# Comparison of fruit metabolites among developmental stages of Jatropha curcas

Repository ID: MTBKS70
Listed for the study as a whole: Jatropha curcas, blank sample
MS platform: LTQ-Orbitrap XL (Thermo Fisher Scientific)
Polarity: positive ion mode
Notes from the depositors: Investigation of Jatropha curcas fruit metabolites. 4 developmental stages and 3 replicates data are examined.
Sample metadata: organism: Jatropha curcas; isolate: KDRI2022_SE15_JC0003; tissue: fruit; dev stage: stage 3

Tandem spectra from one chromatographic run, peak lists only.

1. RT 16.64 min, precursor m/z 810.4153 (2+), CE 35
strong (>30%): 736.382 737.071 680.506 679.788 802.162 1164.439
medium (5-30%): 788.085 1165.455 801.524 722.321 723.114 1065.494 665.791 666.549

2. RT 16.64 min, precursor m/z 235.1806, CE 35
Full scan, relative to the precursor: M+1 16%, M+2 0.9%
strong (>30%): 86.048
medium (5-30%): 87.141

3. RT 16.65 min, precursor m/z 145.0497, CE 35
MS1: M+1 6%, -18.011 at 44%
strong (>30%): 126.992
medium (5-30%): 99.031 103.981 75.018 84.997
weak (<5%): 117.056

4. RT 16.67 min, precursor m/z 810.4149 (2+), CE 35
strong (>30%): 736.593 680.575
medium (5-30%): 679.812 1164.449 737.560 1165.481 801.756 787.880 788.645 1065.429 666.565 1221.476 665.843 722.936

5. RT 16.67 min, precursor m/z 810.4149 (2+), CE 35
strong (>30%): 737.181 736.360 680.604 679.800 801.776
medium (5-30%): 1164.463 788.078 1165.495 1065.466 1221.551 722.354 666.585 723.154 665.776

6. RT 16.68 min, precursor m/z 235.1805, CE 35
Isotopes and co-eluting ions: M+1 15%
strong (>30%): 86.016
medium (5-30%): 87.050

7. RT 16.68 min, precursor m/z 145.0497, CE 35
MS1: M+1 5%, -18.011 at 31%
strong (>30%): 126.933
medium (5-30%): 98.997 104.023 75.001 85.071 116.924

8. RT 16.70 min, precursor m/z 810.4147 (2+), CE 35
strong (>30%): 680.073 736.282 736.921 1164.498 801.764
medium (5-30%): 737.541 1165.507 788.515 787.828 1221.537 1065.481 665.847 666.517 681.150

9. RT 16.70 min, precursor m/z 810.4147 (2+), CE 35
strong (>30%): 736.589 680.072 801.903
medium (5-30%): 737.612 1164.459 681.037 666.442 1165.457 787.841 723.145 722.281 1221.521 788.573 1065.385

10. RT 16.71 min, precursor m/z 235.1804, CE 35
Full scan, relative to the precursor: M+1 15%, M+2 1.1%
strong (>30%): 86.048
medium (5-30%): 87.143

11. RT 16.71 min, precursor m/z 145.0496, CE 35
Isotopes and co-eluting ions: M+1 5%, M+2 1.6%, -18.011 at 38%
strong (>30%): 126.990
medium (5-30%): 99.039 74.980 103.947 117.037 85.063

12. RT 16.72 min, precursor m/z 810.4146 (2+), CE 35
strong (>30%): 736.569
medium (5-30%): 679.864 680.533 1164.459 737.516 788.052 1165.496 802.011 1221.459 1065.385 722.364 665.846 723.146 1222.760

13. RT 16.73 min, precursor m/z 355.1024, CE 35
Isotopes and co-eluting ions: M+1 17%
strong (>30%): 163.157

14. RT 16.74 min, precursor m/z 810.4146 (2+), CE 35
strong (>30%): 736.586
medium (5-30%): 680.515 679.820 801.765 737.681 788.082 1164.481 722.604 666.075 1165.537 1065.437 1221.516 802.538 793.180

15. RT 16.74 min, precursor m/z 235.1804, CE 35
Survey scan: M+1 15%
strong (>30%): 86.054 87.047
medium (5-30%): 166.087

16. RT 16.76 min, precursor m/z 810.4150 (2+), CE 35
strong (>30%): 737.072 736.282 680.023
medium (5-30%): 1164.466 666.107 722.570 802.030 1165.463 788.499 681.027 1065.395 787.779 1221.480 793.093

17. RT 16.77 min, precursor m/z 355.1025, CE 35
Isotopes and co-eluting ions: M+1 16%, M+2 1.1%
strong (>30%): 163.078

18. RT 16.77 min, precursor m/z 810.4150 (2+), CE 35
strong (>30%): 736.387 737.113 680.468 802.039 679.825
medium (5-30%): 1164.497 666.062 1165.514 788.491 1065.360 787.827 722.421 1221.422 793.679

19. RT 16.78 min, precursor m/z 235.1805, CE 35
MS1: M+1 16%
strong (>30%): 86.063 87.094
medium (5-30%): 166.172

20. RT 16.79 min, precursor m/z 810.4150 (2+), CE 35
strong (>30%): 736.364 737.069 680.089 1164.430
medium (5-30%): 788.080 1165.506 801.815 666.522 681.148 723.133 1065.371 665.784 722.347 1221.404

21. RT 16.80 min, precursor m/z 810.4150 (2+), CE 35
strong (>30%): 737.097 736.361 680.052 801.779
medium (5-30%): 1164.443 788.041 722.672 666.068 1165.508 680.873 802.436 1221.447 1065.440 793.194

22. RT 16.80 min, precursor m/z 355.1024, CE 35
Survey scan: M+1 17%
strong (>30%): 163.002

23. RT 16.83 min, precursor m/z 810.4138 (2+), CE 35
strong (>30%): 736.371 737.045 680.504 801.831 679.788 1164.496
medium (5-30%): 722.647 1165.493 788.538 1065.457 787.774 1221.532 665.828 738.043

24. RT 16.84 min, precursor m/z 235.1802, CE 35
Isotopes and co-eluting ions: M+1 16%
strong (>30%): 86.043
medium (5-30%): 87.108

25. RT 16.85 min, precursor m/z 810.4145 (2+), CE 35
strong (>30%): 736.357 680.051 737.035 1164.461
medium (5-30%): 788.058 801.832 666.022 722.553 1165.511 680.955 1065.365 1221.502 793.260 1066.398

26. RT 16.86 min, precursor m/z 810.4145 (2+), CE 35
strong (>30%): 736.602 680.055
medium (5-30%): 801.792 1164.443 737.644 788.053 666.041 722.637 681.011 1221.504 1065.415 1165.440 802.519 1222.483

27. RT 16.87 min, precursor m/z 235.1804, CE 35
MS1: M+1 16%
strong (>30%): 86.025
medium (5-30%): 87.061

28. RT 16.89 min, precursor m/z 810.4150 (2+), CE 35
strong (>30%): 736.349 737.115 680.657 679.838 1164.467
medium (5-30%): 801.993 1165.490 788.547 787.749 666.530 1221.517 1065.421 722.388 665.784

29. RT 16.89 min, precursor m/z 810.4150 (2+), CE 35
strong (>30%): 736.584
medium (5-30%): 679.775 680.532 801.778 1164.479 788.084 737.426 1165.488 723.164 666.532 1065.409 665.926 1221.481 802.393

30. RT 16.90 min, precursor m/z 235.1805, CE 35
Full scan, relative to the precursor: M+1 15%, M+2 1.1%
strong (>30%): 86.020
medium (5-30%): 87.114

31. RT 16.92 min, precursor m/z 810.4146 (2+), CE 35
strong (>30%): 736.612 680.045
medium (5-30%): 1164.469 737.604 788.076 801.845 1165.475 1065.448 681.057 1221.517 665.857 723.045 666.559 793.687

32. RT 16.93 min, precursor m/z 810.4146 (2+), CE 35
strong (>30%): 736.999 736.343 680.055 802.019
medium (5-30%): 1164.428 788.120 722.630 1165.438 681.029 666.501 1065.412 738.008 1221.381 793.600

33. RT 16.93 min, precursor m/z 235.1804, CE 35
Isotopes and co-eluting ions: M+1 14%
strong (>30%): 86.012
medium (5-30%): 87.056

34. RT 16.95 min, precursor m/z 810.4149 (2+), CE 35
strong (>30%): 736.580
medium (5-30%): 680.516 679.750 1164.354 737.563 801.725 1165.465 722.616 787.820 1065.428 1221.481 665.862 788.578 666.654

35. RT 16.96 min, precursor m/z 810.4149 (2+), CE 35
strong (>30%): 736.589 679.822
medium (5-30%): 801.733 680.615 737.512 1164.384 788.039 722.583 1165.483 802.577 1065.440 1221.412 789.004 666.662

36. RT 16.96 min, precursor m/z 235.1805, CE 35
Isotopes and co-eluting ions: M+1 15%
strong (>30%): 86.040
medium (5-30%): 87.117

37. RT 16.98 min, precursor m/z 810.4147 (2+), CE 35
strong (>30%): 736.384 737.112 679.867 680.546
medium (5-30%): 788.076 1164.440 801.985 722.573 666.097 1165.548 1065.401 1221.471 1222.558 793.798

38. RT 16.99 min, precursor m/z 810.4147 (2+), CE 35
strong (>30%): 736.570 680.032
medium (5-30%): 801.743 737.532 788.086 1164.463 722.641 666.078 681.083 1165.508 1065.437 1221.453 802.489 793.155

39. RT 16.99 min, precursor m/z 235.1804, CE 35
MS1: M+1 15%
strong (>30%): 86.063

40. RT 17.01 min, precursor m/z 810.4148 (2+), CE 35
strong (>30%): 736.362 737.056 680.559 679.826
medium (5-30%): 1164.382 788.062 722.638 666.064 1165.473 801.703 1221.568 1065.401 994.376 1222.479

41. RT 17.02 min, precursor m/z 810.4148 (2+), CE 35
strong (>30%): 737.068 736.339 680.603 801.810 679.780 1164.450 788.097
medium (5-30%): 666.132 1165.491 723.111 722.342 1065.414 802.588 1221.499

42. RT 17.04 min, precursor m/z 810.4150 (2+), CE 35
strong (>30%): 737.094 736.261 679.880 680.566
medium (5-30%): 1164.432 788.132 801.695 1165.436 1221.475 665.877 1065.414 722.323 723.148 666.488

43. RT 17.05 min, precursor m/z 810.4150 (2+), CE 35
strong (>30%): 736.561 680.618
medium (5-30%): 801.767 679.838 737.536 1164.380 722.614 1165.511 787.817 788.530 1065.455 666.580 665.882 1221.443

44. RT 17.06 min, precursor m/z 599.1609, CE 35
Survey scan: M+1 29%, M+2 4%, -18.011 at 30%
strong (>30%): 581.004 563.001
medium (5-30%): 545.072
weak (<5%): 461.164 478.959 527.063

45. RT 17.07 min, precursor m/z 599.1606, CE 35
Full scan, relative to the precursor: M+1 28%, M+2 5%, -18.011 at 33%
strong (>30%): 581.050 563.025
weak (<5%): 545.074 478.960 461.061

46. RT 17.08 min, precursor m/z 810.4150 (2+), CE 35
strong (>30%): 736.392 737.117 680.571 679.905 1164.496
medium (5-30%): 788.172 801.760 722.605 1165.434 666.640 793.406 1065.428 1221.399 728.034

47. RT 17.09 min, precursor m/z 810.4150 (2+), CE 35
strong (>30%): 736.575 680.058
medium (5-30%): 801.920 737.509 1164.423 666.093 722.655 681.087 787.882 1165.511 788.731 1221.440 1065.429 1222.488

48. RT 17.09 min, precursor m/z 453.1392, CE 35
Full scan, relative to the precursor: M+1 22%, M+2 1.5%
strong (>30%): 285.158 434.915 267.039
medium (5-30%): 417.007 307.025 372.948 399.065 331.097 313.067 349.078 301.071 249.176 139.091 355.065

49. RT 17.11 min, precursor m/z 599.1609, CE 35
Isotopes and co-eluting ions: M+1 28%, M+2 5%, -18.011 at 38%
strong (>30%): 581.002 563.085
medium (5-30%): 545.064
weak (<5%): 478.974 461.081

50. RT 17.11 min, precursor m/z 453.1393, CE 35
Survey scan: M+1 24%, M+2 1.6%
strong (>30%): 285.059 435.073 267.140
medium (5-30%): 417.005 307.048 373.058 331.040 301.136 399.072 348.992 313.031 434.460 249.101 139.145

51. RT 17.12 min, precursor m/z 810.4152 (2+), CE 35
strong (>30%): 736.595 680.025
medium (5-30%): 1164.408 737.576 801.738 1165.483 681.023 722.603 787.742 788.595 1221.533 666.581 665.838 793.592

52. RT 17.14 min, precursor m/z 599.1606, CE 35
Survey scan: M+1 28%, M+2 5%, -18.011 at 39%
strong (>30%): 581.027 563.050
medium (5-30%): 545.113
weak (<5%): 461.168 479.000

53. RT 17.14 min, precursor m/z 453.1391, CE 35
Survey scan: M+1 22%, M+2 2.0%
strong (>30%): 285.106 434.975 267.126
medium (5-30%): 417.030 307.047 373.059 331.069 301.082 399.131 313.070 349.026 249.178 289.076 139.130

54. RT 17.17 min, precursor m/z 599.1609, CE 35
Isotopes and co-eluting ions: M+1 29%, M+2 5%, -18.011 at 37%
strong (>30%): 581.061 563.054
weak (<5%): 545.052 461.065 479.148

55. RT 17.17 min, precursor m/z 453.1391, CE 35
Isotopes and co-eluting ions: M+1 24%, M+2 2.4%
strong (>30%): 285.061 434.972 267.056
medium (5-30%): 307.026 417.158 373.079 331.017 399.051 301.132 313.066 348.939 249.113 289.111
weak (<5%): 139.113

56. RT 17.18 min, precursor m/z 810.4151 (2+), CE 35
strong (>30%): 737.001 736.306 679.849 680.542 1164.489
medium (5-30%): 801.869 666.033 1165.483 723.173 788.585 787.935 1221.491 1065.383 722.307

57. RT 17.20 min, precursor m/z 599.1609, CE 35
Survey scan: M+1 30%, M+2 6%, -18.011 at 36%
strong (>30%): 581.016 563.024
medium (5-30%): 545.092
weak (<5%): 461.076

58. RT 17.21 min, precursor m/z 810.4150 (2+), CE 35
strong (>30%): 736.778 680.533
medium (5-30%): 679.748 1164.421 666.133 801.728 1165.497 722.537 788.579 736.099 787.826 1065.395 1221.457 793.145

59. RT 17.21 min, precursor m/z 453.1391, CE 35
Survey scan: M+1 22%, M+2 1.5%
strong (>30%): 285.057 435.088 267.064
medium (5-30%): 417.011 307.120 373.149 399.047 330.982 301.186 349.029 313.080 434.407 249.064 289.021

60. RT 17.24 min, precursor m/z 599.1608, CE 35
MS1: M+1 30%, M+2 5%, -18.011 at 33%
strong (>30%): 581.058 563.086
medium (5-30%): 545.079
weak (<5%): 478.930 461.266

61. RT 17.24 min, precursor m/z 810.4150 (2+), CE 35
strong (>30%): 737.141 736.331 680.049
medium (5-30%): 788.085 1164.431 801.772 666.488 722.622 1165.452 681.053 1221.466 793.051 665.796 794.027

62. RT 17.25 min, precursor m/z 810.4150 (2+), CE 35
strong (>30%): 736.723 680.222 802.470 737.505
medium (5-30%): 1165.449 788.463 801.803 680.992 666.565 722.763 1164.454 1222.558 1166.491 1066.467

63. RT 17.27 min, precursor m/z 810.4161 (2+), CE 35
strong (>30%): 736.568 680.098
medium (5-30%): 1164.397 737.542 788.028 1165.495 802.049 1221.520 723.082 1065.443 681.100 665.844 666.579 722.384

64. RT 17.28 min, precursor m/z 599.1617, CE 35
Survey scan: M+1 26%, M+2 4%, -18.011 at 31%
strong (>30%): 581.049 563.080
medium (5-30%): 545.048
weak (<5%): 461.090 478.893

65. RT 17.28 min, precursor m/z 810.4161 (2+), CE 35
strong (>30%): 737.000 680.097 736.369 801.815
medium (5-30%): 802.503 1164.476 1165.510 666.111 788.167 723.170 681.023 1065.392 1221.546 793.543

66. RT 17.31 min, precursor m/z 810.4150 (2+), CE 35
strong (>30%): 736.589 679.863
medium (5-30%): 801.794 680.546 1164.421 788.057 737.401 722.646 666.141 1165.508 1065.441 1221.444 802.578
weak (<5%): 1222.519

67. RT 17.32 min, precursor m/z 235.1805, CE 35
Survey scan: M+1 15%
strong (>30%): 86.068 87.056
medium (5-30%): 166.072

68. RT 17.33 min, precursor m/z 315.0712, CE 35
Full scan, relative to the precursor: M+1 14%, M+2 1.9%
strong (>30%): 152.996
medium (5-30%): 297.026 171.026
weak (<5%): 278.980

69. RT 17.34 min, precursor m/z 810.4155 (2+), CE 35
strong (>30%): 736.305 737.123 680.062 1164.377
medium (5-30%): 1165.478 801.713 787.816 681.001 788.621 722.356 1221.491 1065.401 723.085 666.698

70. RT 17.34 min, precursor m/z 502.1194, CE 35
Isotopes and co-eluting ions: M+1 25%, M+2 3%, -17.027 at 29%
strong (>30%): 314.934 484.478
medium (5-30%): 296.904 171.039 278.874 466.908 153.077
weak (<5%): 448.749 295.875

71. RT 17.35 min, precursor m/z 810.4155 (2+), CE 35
strong (>30%): 736.766 680.227 802.488 737.488
medium (5-30%): 1165.523 788.507 723.122 666.190 801.875 680.883 1164.550 1222.560 1066.393 793.975

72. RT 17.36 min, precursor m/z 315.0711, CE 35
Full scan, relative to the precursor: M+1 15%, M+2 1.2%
strong (>30%): 153.008
medium (5-30%): 296.991 171.098
weak (<5%): 279.103

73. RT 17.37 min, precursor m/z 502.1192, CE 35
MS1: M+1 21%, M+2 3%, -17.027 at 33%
strong (>30%): 314.924
medium (5-30%): 296.869 171.110 483.959 467.029 278.898
weak (<5%): 153.111 448.900 483.335

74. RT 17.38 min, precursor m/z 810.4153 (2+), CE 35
strong (>30%): 736.392 737.038 680.049 1164.455
medium (5-30%): 1165.569 788.050 801.768 666.074 681.029 722.283 1221.447 1065.417 723.079 793.243

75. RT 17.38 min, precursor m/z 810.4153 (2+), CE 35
strong (>30%): 736.750 802.463 680.604 801.794 679.889
medium (5-30%): 737.512 1165.476 1164.445 666.147 788.263 722.773 1222.488 736.078 788.982

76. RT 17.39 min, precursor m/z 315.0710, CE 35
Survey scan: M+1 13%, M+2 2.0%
strong (>30%): 153.018
medium (5-30%): 297.038 171.069 278.889

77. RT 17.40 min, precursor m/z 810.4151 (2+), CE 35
strong (>30%): 736.542 679.831
medium (5-30%): 680.591 737.558 1164.475 801.887 722.647 1165.479 788.563 1065.456 666.506 787.759 665.830 1221.417

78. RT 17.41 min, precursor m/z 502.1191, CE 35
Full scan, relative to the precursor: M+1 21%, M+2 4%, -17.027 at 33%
strong (>30%): 315.055 484.721
medium (5-30%): 296.985 314.374 171.057 483.976 279.072 467.142 153.039
weak (<5%): 448.918 296.127 483.268

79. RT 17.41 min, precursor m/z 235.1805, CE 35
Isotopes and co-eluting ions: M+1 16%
strong (>30%): 86.090 87.064
medium (5-30%): 166.094

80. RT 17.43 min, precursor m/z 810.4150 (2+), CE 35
strong (>30%): 736.535 680.082
medium (5-30%): 737.523 1164.410 722.618 802.097 1165.449 787.850 666.539 1065.516 680.908 1221.461 788.564 665.788

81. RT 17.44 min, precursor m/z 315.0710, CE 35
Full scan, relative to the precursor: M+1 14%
strong (>30%): 153.008
medium (5-30%): 297.125 171.060
weak (<5%): 279.008 153.983

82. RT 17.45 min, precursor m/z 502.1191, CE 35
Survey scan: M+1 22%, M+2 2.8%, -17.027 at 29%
strong (>30%): 314.985 484.533
medium (5-30%): 297.147 170.994 467.026 153.014
weak (<5%): 483.398

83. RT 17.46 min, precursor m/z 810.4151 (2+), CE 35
strong (>30%): 736.371 737.063 680.098 1164.459
medium (5-30%): 801.900 722.658 1165.524 666.115 787.860 681.008 788.562 1221.471 1065.444 793.118

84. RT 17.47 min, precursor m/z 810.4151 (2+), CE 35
strong (>30%): 736.383 737.075 680.067 802.045 1164.481
medium (5-30%): 788.087 1165.468 681.037 666.018 1221.520 1065.401 793.574 723.058 722.361

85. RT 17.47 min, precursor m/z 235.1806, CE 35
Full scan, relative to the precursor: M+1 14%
strong (>30%): 86.054
medium (5-30%): 87.048

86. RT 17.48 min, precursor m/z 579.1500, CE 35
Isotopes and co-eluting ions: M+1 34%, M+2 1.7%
strong (>30%): 426.979 409.057 291.049
medium (5-30%): 289.111 247.163 301.130 411.188 275.103 271.094 303.166 259.145
weak (<5%): 287.084 561.089 367.356

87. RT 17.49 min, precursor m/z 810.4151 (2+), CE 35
strong (>30%): 736.359 737.134 680.061 1164.446
medium (5-30%): 788.093 801.920 666.099 722.604 1165.453 681.026 1065.493 1221.474 793.196 1222.485

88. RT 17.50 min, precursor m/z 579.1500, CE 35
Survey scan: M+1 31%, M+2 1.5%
strong (>30%): 426.953 409.092 291.086
medium (5-30%): 288.998 247.124 301.011 427.968 271.085 411.143 410.205 303.177 275.165 259.153 438.979

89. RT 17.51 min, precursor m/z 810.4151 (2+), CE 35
strong (>30%): 737.116 736.335 680.089 801.909 1164.468
medium (5-30%): 788.002 680.986 1165.518 722.609 666.561 1221.572 1065.423 665.790 1066.466

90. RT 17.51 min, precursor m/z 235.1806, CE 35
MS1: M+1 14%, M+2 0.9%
strong (>30%): 86.059 87.073
medium (5-30%): 166.099

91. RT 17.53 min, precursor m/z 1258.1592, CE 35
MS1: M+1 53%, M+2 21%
strong (>30%): 958.958 1087.830 1128.790
medium (5-30%): 461.076 1012.951 959.971 479.004 940.932 1088.913 1069.904 1182.885 1239.769 958.335 1129.947
